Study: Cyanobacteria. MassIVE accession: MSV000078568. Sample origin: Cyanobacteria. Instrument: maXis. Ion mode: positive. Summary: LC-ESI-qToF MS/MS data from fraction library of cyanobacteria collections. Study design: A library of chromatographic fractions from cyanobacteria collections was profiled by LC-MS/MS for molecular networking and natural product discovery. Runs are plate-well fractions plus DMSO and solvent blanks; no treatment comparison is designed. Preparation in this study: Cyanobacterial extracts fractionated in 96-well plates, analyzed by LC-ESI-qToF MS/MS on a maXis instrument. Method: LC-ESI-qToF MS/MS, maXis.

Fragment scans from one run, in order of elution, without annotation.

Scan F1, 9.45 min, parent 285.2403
strong (>30%): 243.2313
medium (5-30%): 244.2337 245.2371 103.0746
weak (<5%): 240.2387 166.8718

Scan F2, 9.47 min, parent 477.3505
strong (>30%): 475.3252 475.3835 357.2712 338.2121 250.1603 417.2954 270.1289 173.1301 194.1274 284.1557 119.0346 190.1221 150.0619 307.2170

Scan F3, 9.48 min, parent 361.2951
strong (>30%): 149.0240 226.9452 207.1467 105.0698 359.2979 345.4201 135.0427 359.1696 119.0845 149.1296 167.0284 297.8330 323.2615
medium (5-30%): 109.1021

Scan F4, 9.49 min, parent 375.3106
strong (>30%): 336.0874 172.1147 286.0378 147.1168 319.2596 308.1175 121.1018 156.1390 235.1266 129.0716 213.1590
medium (5-30%): 195.1686 157.8372 158.9618

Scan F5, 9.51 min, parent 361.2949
strong (>30%): 149.0226 359.2175 226.9489 265.2480 343.2177 341.2751 132.0894 263.1163 124.9115 148.1227 283.2607 195.1103 269.2400 275.2293

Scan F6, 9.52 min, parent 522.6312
strong (>30%): 484.2250 520.3384 249.1038 217.0821 129.0897 235.2061 520.5843 238.1822 471.3435 265.0017 303.2324 224.1527 195.0992 203.0312

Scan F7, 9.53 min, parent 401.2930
strong (>30%): 195.1731 399.2469 227.1542 221.1267 271.1570 93.0692 177.1730 149.0907 137.1368 169.1752 297.0195 115.0494 299.2015 316.8527

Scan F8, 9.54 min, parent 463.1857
strong (>30%): 243.0682 242.2778 461.3161 352.9956 195.1130 249.0253 147.0082 243.2025 361.3151 211.2572 349.1808 296.2277 253.2198 393.2977

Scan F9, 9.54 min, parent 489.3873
strong (>30%): 487.3397 149.0556 420.2653 249.1077 105.0739 487.2979 281.1899 283.0737 159.1199 448.3528
medium (5-30%): 284.0852 387.2622 471.2613 156.1341

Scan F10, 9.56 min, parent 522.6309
strong (>30%): 519.2887 307.2310 201.0934 211.1138 270.2043 310.8205 139.1438 198.0766 496.2404 111.0796 394.2413 320.1640 139.0147 209.0588

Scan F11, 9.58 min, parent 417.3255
strong (>30%): 357.2755 358.2792
medium (5-30%): 359.2812 379.2787
weak (<5%): 359.3282 414.2735 415.2833 133.1070 297.2495 157.1005 131.0850 149.1321 263.8174 341.0473

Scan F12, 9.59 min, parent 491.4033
strong (>30%): 149.0571 249.1068 489.3491 393.2960 242.2863 189.1027 457.3624 270.3116
medium (5-30%): 177.0886 150.0620 178.0961 232.1062 455.4032 489.1910

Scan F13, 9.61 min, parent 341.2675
strong (>30%): 339.2523 257.1812 105.0372 179.0375 199.9913 331.1561 117.0518 295.0232 159.0271 265.1605 328.8640 298.1971 185.0008 100.1074

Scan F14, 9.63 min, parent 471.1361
strong (>30%): 172.1125 469.1744 468.5394 469.3300 469.2901
medium (5-30%): 212.1028 285.3212 175.1366 145.1015 190.0947 149.0593 156.1342 387.2642 387.2938

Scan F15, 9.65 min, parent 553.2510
strong (>30%): 551.3592 151.0884 540.3568 551.2290 177.1600 325.2778 392.3116 551.5028 231.1341 276.1582 105.0659 161.0692 171.0339 301.2083

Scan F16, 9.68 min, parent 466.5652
strong (>30%): 464.3204 387.2499 242.2832 214.2501 171.0728 258.1524 199.1283 177.0883 252.2739 243.1250 311.1575 152.0825 147.1241 236.2114

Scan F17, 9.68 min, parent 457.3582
strong (>30%): 455.3366 245.1490 354.2444 455.2825 207.0666 172.1182 185.0983 389.1839 124.9916 389.2467 173.1328 255.0918 162.9588 375.2590

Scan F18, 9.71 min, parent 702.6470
strong (>30%): 379.2819
medium (5-30%): 380.2844 346.3077
weak (<5%): 381.2850 347.3084 347.2536

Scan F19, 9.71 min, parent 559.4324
strong (>30%): 557.3872 557.2595 347.2197 235.1286 291.2279 199.1201 245.1246 373.2342 223.0936 119.0456 517.3827 196.1182 140.1105 189.0919

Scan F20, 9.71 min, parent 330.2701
strong (>30%): 135.1174 161.1325 133.1232 328.2028 149.1331 182.1160 133.0988 147.0784 277.2243 201.0202 286.8733 268.1345 285.2206 290.8952

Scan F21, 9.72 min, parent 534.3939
strong (>30%): 269.2454 531.2484 190.1235 239.1741 261.1834 318.3181 238.1641 135.1146 113.0940 150.0793 119.0304 165.0950 111.0798 191.0373

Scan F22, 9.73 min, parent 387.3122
strong (>30%): 346.3075 347.3107
medium (5-30%): 253.1917 149.0307 348.3128 91.0606
weak (<5%): 346.2661 384.7019 120.0313 227.1876 186.1452 347.3794 265.1772 250.9420

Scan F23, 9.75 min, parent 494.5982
strong (>30%): 492.5499 270.3091 491.3300 492.3129 443.3426 172.8739 202.1025 491.5291 266.0919 429.2301 214.9297 185.0634 475.3886 242.2883

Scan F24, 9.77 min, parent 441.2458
strong (>30%): 439.1442 273.0282 399.2588 147.1198 438.2436 219.1013 279.1923 137.0560
medium (5-30%): 109.1034 46.0472 287.1638 175.9836 245.0598 438.3423

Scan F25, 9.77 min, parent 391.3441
strong (>30%): 149.0564
medium (5-30%): 373.3043 205.1928 150.0650 123.0350 144.0199 207.1732 389.3538 184.0849 389.2616 143.0851 48.9157 349.3308 181.0570

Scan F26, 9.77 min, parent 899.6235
strong (>30%): 897.5537 295.1334 229.1170 297.1835 896.5453 481.2878 513.2974 245.1532 327.1854 520.2448 503.2787 533.3765 293.1387 464.2470

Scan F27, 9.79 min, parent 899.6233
strong (>30%): 897.5598 363.1922 896.5453 379.2219 395.2545 364.1977 295.1268 895.5728 217.1193 831.5371 257.1507 329.2125 531.3072 545.3423

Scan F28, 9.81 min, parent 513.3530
strong (>30%): 301.1405 342.1862 319.1478 511.3563 510.3723 511.2171 215.1056 510.2126 302.1384
medium (5-30%): 343.1855 445.2955 183.1163 177.0592 290.1656

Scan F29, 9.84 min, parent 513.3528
strong (>30%): 510.3603 294.2149 511.3726 342.1786 319.1488 301.1375 343.1871 257.2490 510.5645
medium (5-30%): 336.9399 151.0780 135.0798 300.1699 171.0026

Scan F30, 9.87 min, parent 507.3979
strong (>30%): 342.1846 443.3154 428.3767 505.3391 171.1250 336.2208 125.0964 133.1002 489.3753 502.9356 153.0856 487.0359 139.1134 254.8696

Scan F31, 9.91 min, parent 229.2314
strong (>30%): 117.0907 149.1324 103.0751 159.1339 191.1771 171.1017 227.1607 109.1023 115.0816 129.0900 102.0685 131.1073 139.1133 145.1236

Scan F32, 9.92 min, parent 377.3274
strong (>30%): 184.1673 375.2871 268.0190 317.2468 358.2921 374.2771 297.2946 336.0794 308.3279 338.0912 215.1078 158.8518 159.1153 182.1188

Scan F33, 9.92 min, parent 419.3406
strong (>30%): 359.2914
medium (5-30%): 360.2950 417.2998 377.3008 361.8114 134.0872 221.0828 321.8503
weak (<5%): 311.2879 123.1166 369.1968 377.2593 359.2006 417.2332

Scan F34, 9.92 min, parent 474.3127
strong (>30%): 370.2192 156.1385 105.0693 172.1122 116.0535 471.3432
medium (5-30%): 372.2201 371.2263 268.2389 211.0591 197.1369 453.8848 145.0988 103.0561

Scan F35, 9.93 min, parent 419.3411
strong (>30%): 359.2913
medium (5-30%): 360.2935 361.2938 377.3018 378.3209
weak (<5%): 310.1719 151.0755 229.1986 227.1964 109.0710 185.1336 399.9603 237.0166 263.2715

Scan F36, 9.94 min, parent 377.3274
strong (>30%): 375.2844 336.0858 172.1188 338.0827 375.2350 286.0319 375.1895 209.1251 352.3755 209.0704 161.0060 330.6894 270.0146 125.1319

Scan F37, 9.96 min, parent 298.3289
strong (>30%): 257.2451 229.2144
medium (5-30%): 258.2481 247.2281 173.1458 159.0798 237.1789 97.0958 149.1310 198.0625 250.1887 109.1021 193.0641 257.1493

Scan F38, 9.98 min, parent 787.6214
strong (>30%): 229.1185 230.1224 245.1467 345.1987 785.5481 721.4567 163.0731 446.2591 177.0861 247.1508 427.2565 328.1931 369.2458 445.2560

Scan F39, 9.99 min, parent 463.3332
strong (>30%): 251.1222 461.3011 275.1996 123.0104 93.0712 442.3198 194.9352 259.1638 137.1065 141.0872 252.1284 409.2794 151.0827 109.0314

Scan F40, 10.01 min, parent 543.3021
strong (>30%): 541.3729 228.9814 200.9530 230.9802 137.0587 541.3433 303.2674 247.9819 176.9756 540.3707 275.1537 166.1450 209.7876 195.1744

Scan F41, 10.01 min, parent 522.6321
strong (>30%): 194.0526 519.3641 520.3652 519.3139 271.3114 520.3240 135.0401 275.1999 163.0361 503.3360 294.3028 429.4030 123.1165 453.2995

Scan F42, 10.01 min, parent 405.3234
strong (>30%): 345.2772 346.2776 403.2788
medium (5-30%): 347.2826 402.3167 373.3010 153.0561 221.1081 149.0934 167.0209 314.3394 288.2468 290.1692 367.2640

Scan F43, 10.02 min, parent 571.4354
strong (>30%): 569.3055 439.3181 569.3836 301.2088 269.2062 133.1002 319.2191 121.1035 261.1447 440.3215 146.0688 233.1901 275.1999 159.0875

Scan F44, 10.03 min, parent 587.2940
strong (>30%): 585.4100 542.3900 293.1705 541.3876 344.2307 305.2443 171.0600 111.0378 134.0341 551.3911 584.3891 585.2820 171.1173 540.9495

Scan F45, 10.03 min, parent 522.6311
strong (>30%): 519.3661 520.3695 194.0549 520.5750 270.3124 313.1653 253.0726 403.2071 203.1053 163.0350 241.2207 271.3148
medium (5-30%): 448.3389 333.2097

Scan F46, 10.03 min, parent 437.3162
strong (>30%): 435.2961 399.2590 97.0665 129.0515 435.3596 133.1043 204.0935 378.3191 255.3147 335.2910 191.1749 184.8874 394.8511 151.1123

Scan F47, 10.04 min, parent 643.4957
strong (>30%): 333.2393 641.4391 365.3011 626.4481
medium (5-30%): 447.3071 377.2646 319.2219 349.2283 625.4414 476.3501 555.3729 517.3450 424.2375 334.2407

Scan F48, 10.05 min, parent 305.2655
strong (>30%): 253.1694 303.1819 275.2131 245.1870 215.9432 161.0894 238.7571 243.2028 153.9388 109.0627 192.8072 211.1504 257.2166 285.2205

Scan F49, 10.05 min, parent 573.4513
strong (>30%): 361.2358 571.3962 263.1635
medium (5-30%): 362.2394 508.3774 475.3011 264.1687 570.3175 537.3909 322.2536 251.1437 159.0825 334.2057 371.1838

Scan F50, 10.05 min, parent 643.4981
strong (>30%): 641.4406 333.2388 476.3382 349.2348 625.4362 577.4138 334.2398 307.1896 447.3044
medium (5-30%): 640.4105 247.1250 517.3395 641.3754 319.2204

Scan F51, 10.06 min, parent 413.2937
strong (>30%): 410.4690 411.4724
medium (5-30%): 177.1309 171.0651 229.0391 161.0515 145.1011 202.0486 349.1850 301.1355 361.7659 129.0718 411.3056 133.0979

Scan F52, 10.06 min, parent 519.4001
strong (>30%): 517.3856
medium (5-30%): 149.1298 513.4968 97.0527 420.3494 219.0544 264.0795 475.2754 198.0935 241.2329 305.1905 424.3864 138.0988 301.1120

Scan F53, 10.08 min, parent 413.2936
strong (>30%): 410.4696 411.4677 301.1407 411.2898 109.9477 399.3318 161.1374 189.1382 342.0959 407.9161 165.0923 201.1273 347.9997 355.2244

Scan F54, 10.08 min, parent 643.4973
strong (>30%): 333.2381 517.3477 557.3816 516.3750
medium (5-30%): 597.4117 405.2596 515.3705 518.3531 625.4448 641.4430 558.3804 349.2306 447.2981 406.2632

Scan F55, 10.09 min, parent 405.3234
strong (>30%): 170.1060 403.2738 347.2896 345.2750 154.9801 237.1056 111.1175 195.0632 181.1236 189.1576 195.0354 363.2741 269.1489 378.9966

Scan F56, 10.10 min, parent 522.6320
strong (>30%): 447.3034 165.1665 519.4000 309.2039 189.1302 520.8061 483.4105 521.0923 165.1307 283.2644 301.0534 389.0665 195.1773 191.1473

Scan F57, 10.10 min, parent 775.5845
strong (>30%): 233.1142 333.1668
medium (5-30%): 386.2296 773.5828 315.1518 177.8070 773.4968 771.4831 399.2051 161.0541 433.2213 91.0567 276.1335 245.1185

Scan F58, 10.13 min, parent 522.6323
strong (>30%): 520.5732 520.3452 270.3118 299.3530 342.2206 417.3470 448.3338 223.1288 163.0298 219.1395 109.1021 519.3547 133.0633 316.1835

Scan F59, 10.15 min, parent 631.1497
strong (>30%): 629.1060
medium (5-30%): 629.4297 176.9734 627.4083 628.4340 627.4609
weak (<5%): 430.9116 226.9426 496.2932 177.1570 505.1553 174.9748 544.4301 629.3848

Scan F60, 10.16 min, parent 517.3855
strong (>30%): 473.3192 361.1898
medium (5-30%): 362.1987 305.1336 515.3609 413.2585 475.2295 306.1337 474.3235 417.2591 489.2512 228.7557 116.0539 204.9790

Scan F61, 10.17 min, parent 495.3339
strong (>30%): 493.3515 270.3193 492.5453 286.9704 341.1425 242.2814 359.8751 239.0305 242.2492 276.0386 311.2343
medium (5-30%): 102.1246 209.0442 241.2695

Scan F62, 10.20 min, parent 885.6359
strong (>30%): 494.5635 495.2993 495.5681 883.5669
medium (5-30%): 413.2644 496.3047 591.2597 493.3795 301.1804 499.2544 414.2595 491.3704 609.2575 363.1755

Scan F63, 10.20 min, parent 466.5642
strong (>30%): 109.0978 199.1476 449.3916 242.0769 242.2949 297.1838 270.3183 295.1699 151.1143 165.1200 212.1575 226.9410 448.3333 141.0918

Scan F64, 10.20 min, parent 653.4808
strong (>30%): 651.4226 607.3992 263.1244 226.9500 221.1173 636.4476 245.1521 566.3852 651.2847 650.4345 609.3854 479.3091 498.3166 635.4186

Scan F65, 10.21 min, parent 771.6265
strong (>30%): 345.2040 329.2093 245.1490 333.1650 413.2642 769.5535 330.2110 277.1341 229.1185 177.0856 768.5547 217.1209 233.1135
medium (5-30%): 433.2141

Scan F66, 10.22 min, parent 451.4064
strong (>30%): 413.2643
medium (5-30%): 414.2639 189.0156 449.3456 408.3897 409.3240 258.1903 215.1684 366.1618
weak (<5%): 159.1198 242.2783 174.0951 439.4735 151.0752

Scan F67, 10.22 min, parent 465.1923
strong (>30%): 463.3759 305.2081 463.3398 182.9419
medium (5-30%): 455.1648 449.4002 121.0961 341.1976 242.2856 224.2002 109.0978 262.7869 375.8524 272.1276

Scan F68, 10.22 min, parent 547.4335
strong (>30%): 545.3770
medium (5-30%): 164.0457 305.1342 120.0547 447.2132 521.2926 409.3273 544.3412 219.0951 413.2655 121.0251 527.3608 341.2128 100.0476

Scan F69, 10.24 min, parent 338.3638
strong (>30%): 321.3135 268.2633 128.1085 219.2070 303.2954 172.1118 212.1968 233.2215 241.2292 95.0843 100.0814 183.1779 272.0915 198.1862

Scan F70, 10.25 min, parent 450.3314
strong (>30%): 413.2610 250.1474 409.3233 447.3324 410.3365 298.3171
medium (5-30%): 403.3657 237.1111 119.0974 233.1835 270.0239 408.3373 187.0663 189.0148

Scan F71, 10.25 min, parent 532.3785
strong (>30%): 226.9485 530.5164 529.2812 530.3854 529.2134 529.3599 529.4286 529.7263 135.1188 380.2636 190.1602 265.1505 515.3433 137.0597

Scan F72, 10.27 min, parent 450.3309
strong (>30%): 413.2625 447.3340 187.0663 161.1042 165.1022 309.1115 405.1305 141.0753 407.3447 195.1351 447.2256 95.0844 212.1054 135.0772

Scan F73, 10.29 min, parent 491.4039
strong (>30%): 489.3190 489.2272 242.2863 270.3121 309.2539 380.6677 448.3551 394.2794 293.7358
medium (5-30%): 488.3444 235.1294 373.3796 485.5912 183.0883

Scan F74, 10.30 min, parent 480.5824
strong (>30%): 478.3108 413.2587 256.2977 159.0848 171.0727 419.2682 347.2607 373.3104 478.2339 214.0606 447.3145 477.3193 215.1218 398.4647

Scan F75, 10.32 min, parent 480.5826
strong (>30%): 478.3207 477.3270 177.1096 269.1619 448.7053 267.2389 311.2911 258.1910 111.0482 149.0229 270.3157 121.1000 159.1151 183.1379

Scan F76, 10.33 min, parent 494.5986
strong (>30%): 492.3705 491.3699 492.5483 283.1606 270.3133 226.9517 243.2896 453.7824 455.3524 205.0554 492.3174 111.0797 107.0850 204.8588

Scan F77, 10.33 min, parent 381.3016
strong (>30%): 288.0297 338.0863 379.2864 226.9478 312.1237 176.9692 336.3008 230.0099 116.0549 172.1134 285.2674 270.0184 335.2953 379.1979

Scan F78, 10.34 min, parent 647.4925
strong (>30%): 645.4879 415.3183 491.3357
medium (5-30%): 615.4247 243.1383 325.2256 515.3627 516.3839 293.1315 584.3912 644.4614 303.2707 644.5042 157.1064

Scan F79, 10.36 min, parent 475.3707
strong (>30%): 473.3535 437.1529 292.2607 147.8225 407.3207 391.3892 457.3798 138.0284 437.3194 123.0456 156.1340 161.0916 165.1253 226.9472

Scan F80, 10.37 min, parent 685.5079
strong (>30%): 683.4391 375.2486 559.3613
medium (5-30%): 503.3253 226.9541 668.4515 391.2442 247.1279 667.4451 590.3806 682.4352 263.1212 560.3594 599.3889

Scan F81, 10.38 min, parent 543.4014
strong (>30%): 331.1852 541.3839 540.3441 313.1813 527.3756 540.3122 189.1712 156.1442 357.1963 260.1549 321.0970 540.4060 417.3149 180.8397

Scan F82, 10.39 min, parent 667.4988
strong (>30%): 665.4286 503.3148 524.3224 541.3455 291.2413 288.2770
medium (5-30%): 440.2475 638.3731 361.2417 167.1108 396.2396 391.2440 525.3620 198.0514

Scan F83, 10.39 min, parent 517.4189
strong (>30%): 515.3587 235.1238 514.2990 296.1869 386.3857 149.0982 155.0816
medium (5-30%): 307.1753 237.1300 349.3048 182.0944 441.4127 129.0649 165.0897

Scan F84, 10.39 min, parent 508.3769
strong (>30%): 506.3915 505.3788 191.0453 391.3185 243.1624 380.9555 500.8754 321.1255 205.0611 158.9595 181.0458 244.0769 173.1302 188.1051

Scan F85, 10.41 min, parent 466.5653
strong (>30%): 277.2098 242.2852 464.3543 121.1001 463.3719 233.2327 424.3291 303.2225 213.1710 236.0526 215.1398 427.0721 340.7905 140.1293

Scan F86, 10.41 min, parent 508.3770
strong (>30%): 277.2192 506.3109 270.3109 345.2801 383.3563 209.1540 506.8486 260.0267
medium (5-30%): 147.0398 151.1001 231.1724 256.3142 156.1443 243.9359

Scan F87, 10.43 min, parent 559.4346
strong (>30%): 557.3801 557.4295 347.2174 249.1387
medium (5-30%): 293.2493 145.1033 155.1112 135.1213 250.1444 458.2700 263.2002 337.1262 329.2118 266.2212

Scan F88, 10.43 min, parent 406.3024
strong (>30%): 172.1121 379.3564
medium (5-30%): 149.0169 212.1073 346.3528 404.2006 143.0894 404.2648 238.9106 168.9682 322.9359 403.3149 151.1120 382.2420

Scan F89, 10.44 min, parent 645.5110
strong (>30%): 643.4498 333.2401 557.3799 405.2580 334.2349 349.2456 476.3370
medium (5-30%): 293.1696 259.1297 628.4669 359.2272 642.4471 643.1272 558.3855

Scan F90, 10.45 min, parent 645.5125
strong (>30%): 643.4476 333.2375 349.2305 643.1249 405.2663 557.3807
medium (5-30%): 558.3761 642.4423 226.9501 527.3839 433.2933 223.0930 335.2151 157.0629

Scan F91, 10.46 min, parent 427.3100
strong (>30%): 226.9465 425.2861 425.4839 424.4777 105.0657 171.1247 213.0920 142.0817 190.1356 386.2678 187.1453 214.1654 145.0984 156.1372
